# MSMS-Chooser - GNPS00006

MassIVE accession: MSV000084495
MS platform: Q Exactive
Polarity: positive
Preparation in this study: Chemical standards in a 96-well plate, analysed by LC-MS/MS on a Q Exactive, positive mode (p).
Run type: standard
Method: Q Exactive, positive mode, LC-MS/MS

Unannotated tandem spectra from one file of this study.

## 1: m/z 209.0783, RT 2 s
>50%: 209.0787 | <5%: 57.0706, 64.8852, 100.0693, 107.0863, 149.0966, 153.0913, 164.9852, 180.8936, 191.0686, 201.9222

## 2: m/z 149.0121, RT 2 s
>50%: 84.9604 | 5-20%: 102.9708, 121.0288 | <5%: 120.9813

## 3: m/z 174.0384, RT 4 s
>50%: 84.9604, 159.0134, 160.0135, 174.0388 | 20-50%: 113.9642, 116.9665, 130.9823, 131.9745, 144.9978 | 5-20%: 86.0971, 131.9819, 132.9589, 156.9979, 159.9693

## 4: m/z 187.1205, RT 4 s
>50%: 175.0015, 187.1207 | 20-50%: 56.9656, 84.9604, 176.9810 | 5-20%: 68.9905, 70.0659, 88.0222, 101.0602, 102.9707, 116.8757, 121.9752, 160.9860, 177.0437

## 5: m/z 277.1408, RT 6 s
>50%: 277.1414 | 5-20%: 84.9603, 262.9287 | <5%: 58.0681, 67.0857, 123.0811, 215.1078, 227.1190, 258.3065

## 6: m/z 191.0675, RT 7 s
>50%: 84.9604 | 5-20%: 102.9708, 126.1280, 135.0442, 179.0226 | <5%: 71.0145, 78.9447, 109.1016, 133.1016, 145.8262, 149.1234, 151.0760, 162.1057, 165.0072

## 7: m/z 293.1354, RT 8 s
>50%: 293.1360 | 5-20%: 123.0422, 233.1148, 235.0945, 275.1264 | <5%: 52.9486, 71.8923, 86.0972, 96.8850, 102.0110, 192.2351, 196.0636, 202.1093, 225.0788

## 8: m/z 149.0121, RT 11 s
>50%: 84.9604 | 5-20%: 102.9709, 105.9634, 121.0288 | <5%: 120.9811

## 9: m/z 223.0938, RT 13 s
>50%: 223.0944 | 5-20%: 84.9604, 125.0213, 163.0733 | <5%: 52.8984, 84.0816, 99.9195, 115.0032, 126.1280, 193.8620, 210.8522

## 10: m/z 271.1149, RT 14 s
>50%: 123.0420, 197.0785, 271.1160 | 20-50%: 186.2224 | 5-20%: 57.0708, 84.9603, 86.0685, 154.9587

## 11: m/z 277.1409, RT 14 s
>50%: 277.1413 | 5-20%: 262.9290 | <5%: 84.9604, 105.8978, 112.9592, 120.1288, 124.8515, 129.9413, 182.8619, 193.8537, 209.0174, 236.8910

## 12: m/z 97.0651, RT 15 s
>50%: 56.9431, 72.9379, 97.0654 | 20-50%: 55.9353, 90.9483 | 5-20%: 55.0551, 69.0706, 79.0549 | <5%: 55.9462, 69.0343

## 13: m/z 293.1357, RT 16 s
>50%: 293.1364 | 5-20%: 123.0419, 233.1150, 235.0946, 258.8332, 275.1263 | <5%: 53.0136, 126.0737, 144.0365, 150.0246, 159.0553, 215.1588
